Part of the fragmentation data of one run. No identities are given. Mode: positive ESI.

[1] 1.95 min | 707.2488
217.0155 (60), 324.9058 (68), 427.0121 (421), 457.1525 (999), 512.3576 (33), 513.2152 (540), 513.2484 (36), 707.2468 (982)

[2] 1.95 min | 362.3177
57.0703 (24), 84.0862 (29), 138.0692 (19), 201.1522 (101), 321.1915 (57), 321.2107 (120), 362.3210 (999)

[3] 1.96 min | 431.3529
116.9694 (156), 116.9784 (108), 152.9868 (51), 195.0360 (700), 237.0821 (999), 243.2120 (43), 371.2312 (53), 413.3373 (202), 413.3644 (56), 431.3506 (146)

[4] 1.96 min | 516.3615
104.1085 (58), 124.9994 (45), 161.0178 (77), 184.0738 (232), 327.2894 (43), 413.2587 (76), 457.2914 (440), 492.3388 (69), 514.7303 (45), 516.3639 (999)

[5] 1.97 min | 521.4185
195.0508 (106), 213.0532 (308), 259.0120 (308), 401.2068 (84), 461.2106 (106), 465.1809 (999), 467.3865 (118), 492.3437 (206), 503.4071 (288), 521.4166 (407)

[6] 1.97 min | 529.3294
104.1085 (130), 162.9475 (47), 327.2893 (41), 335.1133 (33), 445.2130 (35), 473.1305 (70), 492.2837 (64), 492.3450 (167), 499.7935 (50), 529.3291 (999)

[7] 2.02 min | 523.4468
104.1086 (181), 125.0006 (83), 184.0738 (838), 185.0771 (165), 287.2145 (83), 329.3242 (164), 469.4037 (136), 487.4131 (260), 505.3488 (461), 505.4233 (999)

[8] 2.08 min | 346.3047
58.0671 (22), 58.0753 (18), 214.0510 (17), 258.0283 (19), 268.2975 (168), 284.0204 (16), 286.2707 (26), 302.0267 (27), 302.0413 (30), 346.3039 (999)

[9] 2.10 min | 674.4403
184.0730 (257), 186.1633 (16), 585.4070 (29), 674.4407 (999)

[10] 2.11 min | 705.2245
217.0184 (378), 455.1360 (197), 511.2005 (664), 649.1624 (51), 705.2283 (999)

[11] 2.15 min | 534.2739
184.0739 (51), 245.0011 (41), 321.0278 (78), 377.0916 (246), 433.1553 (999), 433.9911 (53), 478.2111 (34), 489.2161 (49), 534.2769 (575)

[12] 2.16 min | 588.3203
100.1153 (141), 195.0343 (140), 196.0374 (75), 377.0849 (129), 394.0749 (72), 425.3188 (71), 433.1580 (228), 503.1967 (55), 532.1245 (92), 588.3199 (999)

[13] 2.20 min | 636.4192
184.0730 (241), 441.9812 (45), 516.2089 (34), 535.4730 (51), 556.2325 (12), 576.3447 (24), 576.3762 (12), 577.4270 (36), 595.3834 (12), 636.4207 (999)

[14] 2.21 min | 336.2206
268.2627 (318), 295.1950 (999), 313.2055 (105)

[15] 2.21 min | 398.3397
279.2174 (134), 295.1937 (55), 296.1985 (117), 297.1986 (280), 338.2583 (47), 339.2733 (38), 357.2271 (58), 357.2513 (63), 380.3026 (45), 398.3417 (999)

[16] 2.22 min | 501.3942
265.1853 (55), 377.0893 (164), 381.2171 (121), 391.2739 (67), 441.2842 (118), 483.1732 (25), 501.3958 (999)

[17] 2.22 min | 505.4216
229.0042 (209), 231.1246 (420), 291.1638 (236), 401.0127 (138), 445.1783 (194), 464.1720 (397), 470.3643 (999), 475.0005 (301), 487.3051 (196), 487.4476 (407)

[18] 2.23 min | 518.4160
146.9788 (107), 313.2697 (156), 447.3567 (107), 459.2535 (999), 459.3141 (121), 483.3763 (111), 500.3759 (113), 501.2153 (197), 501.3961 (296), 518.4188 (541)

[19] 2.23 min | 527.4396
184.0735 (370), 186.0784 (459), 187.0771 (131), 333.2050 (88), 381.1446 (141), 422.2819 (148), 457.1559 (999), 486.2882 (159), 509.2596 (109), 527.4365 (765)

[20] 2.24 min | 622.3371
184.0717 (87), 427.0084 (106), 428.0175 (159), 459.2246 (89), 506.2888 (115), 562.1569 (68), 562.3315 (117), 604.0372 (165), 604.0710 (47), 622.3397 (999)

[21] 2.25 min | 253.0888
59.0642 (434), 114.9541 (32), 116.9682 (767), 134.9794 (66), 152.9886 (31), 195.0358 (999), 253.0892 (85)

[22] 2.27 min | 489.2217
146.8761 (40), 148.8894 (89), 232.9824 (539), 250.9927 (47), 294.9941 (210), 295.1978 (17), 321.0282 (59), 429.0250 (150), 489.2239 (999)

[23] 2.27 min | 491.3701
116.9668 (30), 195.0360 (136), 211.1281 (61), 232.9804 (37), 235.0786 (86), 303.2245 (147), 431.1414 (102), 433.2649 (88), 473.3620 (61), 491.3690 (999)

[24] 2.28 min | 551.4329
184.0711 (194), 185.0728 (93), 232.9812 (72), 279.2307 (57), 295.1934 (875), 473.2408 (56), 490.2253 (57), 491.2284 (246), 533.4797 (79), 551.4390 (999)

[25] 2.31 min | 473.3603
116.9699 (86), 195.0312 (440), 279.0935 (710), 295.2020 (165), 307.2133 (224), 411.1667 (65), 413.0266 (260), 413.1756 (130), 455.3520 (273), 473.3652 (999)

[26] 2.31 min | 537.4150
125.0955 (107), 184.0949 (65), 187.1517 (131), 239.0008 (74), 377.0945 (651), 519.4084 (327), 519.4235 (164), 537.4153 (999)

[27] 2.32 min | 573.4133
146.9771 (235), 195.0359 (646), 453.1837 (999), 513.2095 (165), 513.3321 (192), 537.4123 (506), 554.3317 (285), 555.4279 (171), 555.4536 (171), 562.2999 (172)

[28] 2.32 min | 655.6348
328.3218 (999), 655.6319 (565)

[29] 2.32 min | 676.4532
184.0715 (308), 195.0327 (28), 328.3202 (32), 341.3156 (16), 616.1523 (71), 616.1835 (285), 616.2128 (16), 676.4504 (999)

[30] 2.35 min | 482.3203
341.3061 (999), 464.3076 (65), 482.3235 (594)

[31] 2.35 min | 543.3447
104.1081 (137), 125.0019 (25), 184.0741 (135), 323.2226 (29), 341.3050 (73), 459.2211 (38), 506.2877 (41), 506.3593 (197), 513.8051 (55), 543.3452 (999)

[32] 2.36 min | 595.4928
195.0404 (117), 279.2429 (94), 391.3510 (138), 401.2111 (108), 435.3591 (277), 523.4435 (224), 535.2062 (97), 559.4641 (712), 577.4823 (999), 595.4874 (985)

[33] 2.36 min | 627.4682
104.1080 (212), 195.0345 (8), 543.3514 (17), 627.4684 (999)

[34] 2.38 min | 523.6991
100.0775 (33), 125.0057 (32), 184.0733 (239), 328.3187 (138), 329.3253 (999), 341.3138 (67), 487.4076 (106), 505.4233 (87), 506.3625 (183)

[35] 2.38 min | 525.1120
104.1084 (276), 125.0009 (63), 166.0650 (32), 184.0740 (999), 185.0735 (67), 258.1129 (36), 341.3096 (101), 506.3589 (476), 507.3674 (132), 522.7265 (94)

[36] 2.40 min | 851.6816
184.0740 (74), 466.2383 (76), 488.2862 (32), 506.3590 (70), 524.3699 (999), 546.3446 (64), 546.3619 (34), 547.3605 (108), 851.6912 (503)

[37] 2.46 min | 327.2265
98.9871 (22), 153.0799 (6), 327.2263 (999)

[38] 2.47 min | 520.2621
136.9356 (158), 147.0209 (179), 321.0288 (158), 321.0408 (270), 377.0932 (999), 403.1954 (103), 433.1559 (366), 459.2182 (495), 479.2013 (709), 503.2333 (977)

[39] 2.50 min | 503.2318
147.0193 (100), 232.9820 (149), 241.0655 (47), 321.0279 (294), 321.2113 (54), 377.0938 (999), 433.1586 (104), 503.2388 (567)

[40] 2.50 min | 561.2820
59.0631 (238), 59.0766 (45), 174.9668 (26), 520.2689 (401), 520.2897 (89), 561.2856 (999)

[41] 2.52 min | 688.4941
171.1019 (75), 184.0723 (193), 227.1278 (336), 379.2259 (62), 397.2212 (468), 415.2315 (438), 483.3694 (673), 653.4636 (999), 671.4678 (450), 688.4916 (880)

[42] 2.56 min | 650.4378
147.1158 (13), 184.0730 (316), 239.0482 (13), 337.0232 (119), 393.0871 (109), 469.1144 (70), 525.1785 (186), 581.2437 (241), 637.2981 (28), 650.4371 (999)

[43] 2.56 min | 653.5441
59.0640 (62), 184.0762 (46), 459.3460 (79), 525.1918 (123), 581.2441 (475), 635.2833 (34), 637.3055 (999), 637.3442 (51), 653.5511 (426)

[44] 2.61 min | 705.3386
69.0481 (267), 149.0873 (9), 184.0704 (36), 645.2027 (36), 645.3138 (103), 664.2819 (77), 666.7983 (9), 705.3427 (999)

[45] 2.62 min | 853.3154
217.0180 (311), 659.2849 (623), 853.3146 (999)

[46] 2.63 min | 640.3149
339.0295 (24), 394.0924 (18), 395.0959 (28), 471.1294 (13), 527.1811 (72), 528.1874 (115), 583.2478 (149), 584.2535 (401), 640.3120 (999)

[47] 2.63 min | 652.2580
124.9995 (206), 184.0716 (999), 471.1128 (200), 581.2468 (887), 584.2468 (445)

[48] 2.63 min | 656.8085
337.0257 (57), 525.1786 (118), 527.1842 (58), 581.2435 (427), 582.2435 (97), 583.2468 (341), 637.3029 (999), 639.3115 (975), 654.3317 (117), 656.8116 (218)

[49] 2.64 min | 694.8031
344.3139 (139), 346.3059 (137), 556.2478 (81), 579.5338 (999), 581.2556 (244), 637.3062 (454), 656.2861 (157), 666.2159 (392), 686.2785 (77), 694.8028 (184)

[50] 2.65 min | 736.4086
100.1138 (144), 714.2711 (17), 719.2731 (23), 736.4080 (999)

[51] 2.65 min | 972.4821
581.2396 (149), 637.3043 (999), 654.3319 (262), 972.4814 (224)

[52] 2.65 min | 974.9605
525.1838 (52), 581.2413 (167), 637.3038 (999), 638.3154 (69), 639.3042 (37), 654.3345 (116), 659.2880 (738), 966.4294 (31), 974.9573 (722)

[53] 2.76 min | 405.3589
116.9687 (332), 149.0218 (50), 151.0953 (126), 195.0366 (417), 319.2838 (421), 323.2252 (295), 347.2359 (76), 371.0650 (158), 387.0466 (121), 405.3646 (999)

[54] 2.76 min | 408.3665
89.0637 (165), 127.0874 (33), 133.1020 (67), 195.0393 (565), 214.1503 (128), 251.0471 (139), 348.2375 (164), 391.3386 (999)

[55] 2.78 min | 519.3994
195.0332 (48), 195.0478 (18), 239.1611 (207), 239.1840 (20), 303.2234 (126), 303.2467 (8), 433.1689 (27), 501.3936 (48), 519.4056 (999)

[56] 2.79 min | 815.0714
324.8990 (35), 427.0122 (379), 427.0338 (60), 444.9905 (38), 603.0270 (999), 621.0385 (791), 797.0616 (547), 815.0721 (345)

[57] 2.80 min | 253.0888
59.0642 (394), 116.9684 (714), 134.9776 (58), 195.0356 (999), 253.0894 (79)

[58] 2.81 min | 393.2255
116.9679 (324), 149.0236 (999), 152.9966 (128), 167.0319 (100), 195.0365 (271), 212.9415 (151), 217.0159 (190), 375.0114 (150), 376.2485 (150), 393.2278 (205)

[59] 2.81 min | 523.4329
175.1506 (62), 183.1193 (63), 184.0759 (32), 329.3192 (255), 469.3934 (304), 487.4238 (52), 505.4213 (999), 505.4492 (263), 523.4339 (833)

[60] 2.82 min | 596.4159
137.0579 (737), 151.0954 (70), 184.0744 (58), 402.2045 (228), 403.3531 (999), 468.3491 (185), 536.3645 (198), 543.3639 (696)

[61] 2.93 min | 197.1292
113.0404 (159), 113.0467 (53), 114.9523 (214), 116.9685 (999), 116.9777 (243), 117.9694 (542), 155.0404 (62), 155.0800 (622), 155.0949 (373), 197.1302 (561)

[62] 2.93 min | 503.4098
253.0906 (51), 485.3998 (177), 503.4032 (999)

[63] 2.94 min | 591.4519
195.0301 (30), 195.0457 (121), 279.2321 (97), 591.4455 (999)

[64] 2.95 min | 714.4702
184.0737 (245), 520.4099 (25), 669.3132 (43), 669.3337 (48), 673.3884 (115), 714.4672 (999)

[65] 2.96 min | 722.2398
184.0758 (74), 385.1880 (71), 722.2367 (999)

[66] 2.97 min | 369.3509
81.0718 (40), 123.1161 (74), 135.1139 (310), 147.1173 (296), 161.1369 (113), 175.1506 (117), 195.0321 (62), 215.1807 (130), 229.1920 (67), 369.3495 (999)

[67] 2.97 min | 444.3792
59.0644 (999), 59.0766 (165)

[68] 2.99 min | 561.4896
161.1307 (21), 195.0331 (14), 263.2350 (16), 321.2390 (26), 343.2663 (27), 445.3878 (31), 459.3927 (32), 543.4351 (19), 543.4890 (80), 561.4871 (999)

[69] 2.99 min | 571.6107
286.3109 (925), 377.3359 (32), 378.3438 (133), 571.6143 (999)

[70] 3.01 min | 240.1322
84.0833 (39), 85.0423 (362), 116.9657 (23), 127.0468 (48), 127.0877 (515), 127.1022 (145), 139.0509 (25), 198.0855 (30), 240.1349 (999)

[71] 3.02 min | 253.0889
59.0646 (417), 114.9537 (42), 116.9686 (783), 134.9795 (58), 195.0364 (999), 253.0908 (122)

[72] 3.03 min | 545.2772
183.0414 (215), 183.0543 (30), 195.0379 (37), 217.0210 (40), 229.0015 (283), 379.1022 (70), 435.1692 (999), 435.2061 (37), 545.2783 (279)

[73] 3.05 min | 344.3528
58.0693 (52), 142.1571 (25), 168.1749 (27), 186.1857 (37), 251.0453 (33), 268.3089 (34), 286.3094 (264), 298.3036 (59), 327.0787 (280), 344.3537 (999)

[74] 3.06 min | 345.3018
71.0895 (34), 85.1021 (75), 283.2530 (102), 287.3141 (377), 327.2894 (999)

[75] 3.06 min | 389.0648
116.9687 (338), 134.9786 (46), 195.0359 (999), 371.0547 (178), 389.0649 (47)

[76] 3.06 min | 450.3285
116.9688 (159), 195.0358 (999), 256.3006 (255), 432.3394 (48), 433.1904 (48), 450.3272 (124)

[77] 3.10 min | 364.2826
248.1299 (30), 254.2533 (30), 255.2604 (88), 296.2942 (516), 323.2267 (372), 329.2972 (555), 341.2354 (78), 347.3029 (260), 347.3214 (98), 364.2827 (999)

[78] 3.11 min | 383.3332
81.0774 (21), 157.1053 (24), 296.2899 (41), 309.2066 (170), 309.2208 (56), 323.2246 (569), 324.2334 (57), 324.3251 (69), 341.2373 (141), 383.3294 (999)

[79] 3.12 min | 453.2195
215.0269 (63), 217.0079 (47), 217.0261 (84), 259.0634 (280), 327.0831 (930), 327.2979 (58), 328.7956 (78), 369.1275 (372), 411.1755 (658), 453.2174 (999)

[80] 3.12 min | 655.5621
59.0645 (47), 59.0736 (63), 312.2989 (14), 526.1861 (75), 581.2485 (59), 582.2476 (379), 638.3081 (403), 638.3489 (420), 655.5586 (999)

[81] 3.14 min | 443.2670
309.2094 (999), 323.2252 (175), 327.2213 (77), 383.2493 (165), 443.2672 (827)

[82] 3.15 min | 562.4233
104.1079 (66), 184.0752 (48), 217.0176 (683), 218.0198 (171), 367.2792 (47), 368.2812 (21), 502.2802 (90), 521.2419 (37), 562.4225 (999)

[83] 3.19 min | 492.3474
163.1113 (127), 175.1106 (132), 195.0370 (51), 213.0911 (137), 269.1545 (716), 325.2202 (999), 325.2552 (100), 369.0148 (53), 419.2634 (57), 492.3471 (458)

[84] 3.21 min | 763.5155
309.2099 (149), 383.2485 (87), 401.2558 (61), 419.2224 (75), 475.2920 (30), 635.4798 (40), 635.4988 (79), 653.4980 (164), 727.5374 (216), 763.5161 (999)

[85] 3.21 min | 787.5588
184.0734 (32), 309.2112 (283), 383.2484 (95), 401.2573 (58), 443.2671 (999), 635.4920 (98), 653.5019 (92), 705.4617 (63), 727.5395 (345), 787.5637 (996)

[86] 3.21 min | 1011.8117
309.2110 (51), 653.5027 (22), 667.5188 (684), 727.5431 (86), 1011.8068 (999)

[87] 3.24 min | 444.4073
59.0649 (999), 59.0876 (102), 309.2123 (122), 310.2198 (182), 323.2370 (57), 324.2334 (793), 342.2399 (197), 384.2700 (83)

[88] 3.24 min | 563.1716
75.0044 (24), 117.0101 (158), 217.0181 (36), 281.0415 (41), 356.3531 (92), 356.3784 (12), 371.0573 (82), 533.1429 (28), 533.1640 (147), 563.1714 (999)

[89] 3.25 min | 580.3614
116.9693 (140), 195.0362 (999), 219.1756 (86), 539.2296 (50)

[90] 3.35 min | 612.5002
177.1120 (70), 279.2336 (88), 487.0580 (155), 508.2505 (92), 549.4076 (96), 594.4595 (171), 595.4289 (71), 595.4812 (621), 595.5115 (71), 612.5063 (999)

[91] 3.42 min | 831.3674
116.9739 (14), 152.9867 (24), 195.0365 (201), 618.0283 (16), 618.9982 (26), 619.0159 (63), 637.3414 (321), 771.0840 (35), 813.0329 (18), 831.3704 (999)

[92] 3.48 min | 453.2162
195.0372 (28), 217.0180 (118), 259.0594 (125), 259.0831 (112), 327.0799 (488), 369.1221 (273), 369.1484 (19), 411.1727 (567), 453.2173 (999)

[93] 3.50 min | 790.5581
184.0733 (168), 772.5479 (201), 788.0649 (7), 790.5560 (999)

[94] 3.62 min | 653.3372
329.1063 (58), 369.1830 (255), 409.0583 (129), 447.1693 (101), 485.0916 (181), 541.1568 (550), 597.2153 (999), 597.2388 (110), 653.3381 (258)

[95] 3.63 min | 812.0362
441.9885 (114), 515.9104 (34), 575.9593 (35), 618.0037 (999), 812.0418 (302)

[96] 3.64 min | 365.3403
59.0672 (104), 99.0652 (135), 109.1028 (308), 195.0327 (230), 365.3356 (999)

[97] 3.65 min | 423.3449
59.0618 (13), 116.9665 (18), 195.0378 (205), 232.9767 (39), 279.1680 (14), 302.9999 (29), 323.1202 (15), 382.2527 (55), 382.2624 (166), 423.3421 (999)

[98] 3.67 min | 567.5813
59.0656 (56), 284.2938 (999), 439.1743 (51), 509.3132 (55), 532.4146 (84), 549.3803 (224), 549.3938 (114), 567.5836 (87)

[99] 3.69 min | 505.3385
59.0655 (239), 59.0787 (34), 505.3350 (999)

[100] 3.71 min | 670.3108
541.1516 (131), 597.2172 (172), 616.0015 (33), 653.2808 (999), 653.3500 (60), 670.3013 (162)

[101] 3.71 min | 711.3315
59.0658 (55), 59.0765 (61), 651.3274 (554), 711.3357 (999)

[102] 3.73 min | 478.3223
116.9691 (34), 195.0354 (330), 284.2947 (999), 478.3266 (141)

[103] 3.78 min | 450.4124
57.0745 (93), 133.0867 (106), 151.1016 (113), 195.0391 (214), 256.0057 (147), 347.3170 (999), 432.3942 (191), 433.1586 (255), 433.3832 (64), 450.4122 (292)

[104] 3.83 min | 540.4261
191.1045 (44), 340.3223 (197), 540.4258 (999)

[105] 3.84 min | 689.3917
195.0370 (775), 689.3936 (999)

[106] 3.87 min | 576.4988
279.2306 (474), 279.2536 (40), 305.2480 (40), 461.3621 (41), 473.3524 (70), 523.4478 (100), 532.4349 (61), 541.4576 (120), 559.4725 (999), 576.4943 (742)

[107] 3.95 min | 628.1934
223.0651 (184), 267.0027 (223), 281.0518 (206), 297.0849 (242), 341.0211 (170), 355.0698 (944), 371.1024 (999), 429.0975 (200), 445.1160 (380), 628.1930 (661)

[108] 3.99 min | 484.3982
175.0149 (156), 231.0804 (135), 231.1007 (45), 355.2033 (391), 364.2610 (47), 411.2664 (999), 411.2943 (85), 443.3554 (104), 467.3468 (43), 484.3980 (249)

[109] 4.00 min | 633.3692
116.9702 (100), 153.0148 (33), 195.0365 (999), 498.1521 (120), 573.3027 (86), 633.3681 (249)

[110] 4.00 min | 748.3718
184.0745 (27), 294.0873 (34), 322.1233 (50), 353.2019 (26), 378.1859 (36), 486.1423 (25), 496.2489 (6), 542.2009 (111), 607.5025 (28), 748.3806 (999)

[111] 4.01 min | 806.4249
184.0722 (372), 612.1965 (52), 612.4506 (209), 746.2864 (58), 806.4305 (999)

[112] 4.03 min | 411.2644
175.0156 (182), 217.0175 (999), 231.0789 (71), 355.2003 (108), 411.2669 (198)

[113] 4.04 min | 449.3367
59.0643 (571), 195.0351 (32), 255.0007 (18), 388.9764 (157), 431.0123 (165), 449.3355 (999)

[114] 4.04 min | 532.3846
125.0965 (50), 313.2558 (159), 313.2715 (119), 497.3792 (999)

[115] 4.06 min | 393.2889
71.0884 (50), 149.0241 (999), 150.0276 (594), 151.0291 (390), 167.0345 (190), 168.0371 (47), 280.1585 (121), 293.0068 (53), 376.2613 (48), 393.2933 (315)

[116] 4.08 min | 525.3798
59.0644 (40), 283.0600 (38), 401.4101 (46), 437.4292 (119), 448.1131 (12), 465.4262 (37), 471.4162 (37), 525.3809 (999)

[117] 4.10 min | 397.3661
84.0822 (207), 109.1044 (706), 149.0252 (668), 262.1528 (182), 277.0277 (563), 314.1580 (999)

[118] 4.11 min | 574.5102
265.2555 (89), 419.4198 (168), 419.4416 (112), 437.4311 (514), 437.4500 (114), 465.4344 (265), 539.4762 (190), 557.4733 (999), 557.5128 (258), 574.5054 (294)

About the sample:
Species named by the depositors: Homo sapiens/Rattus norvegicus
Run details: method: QTOF positive mode
Dataset: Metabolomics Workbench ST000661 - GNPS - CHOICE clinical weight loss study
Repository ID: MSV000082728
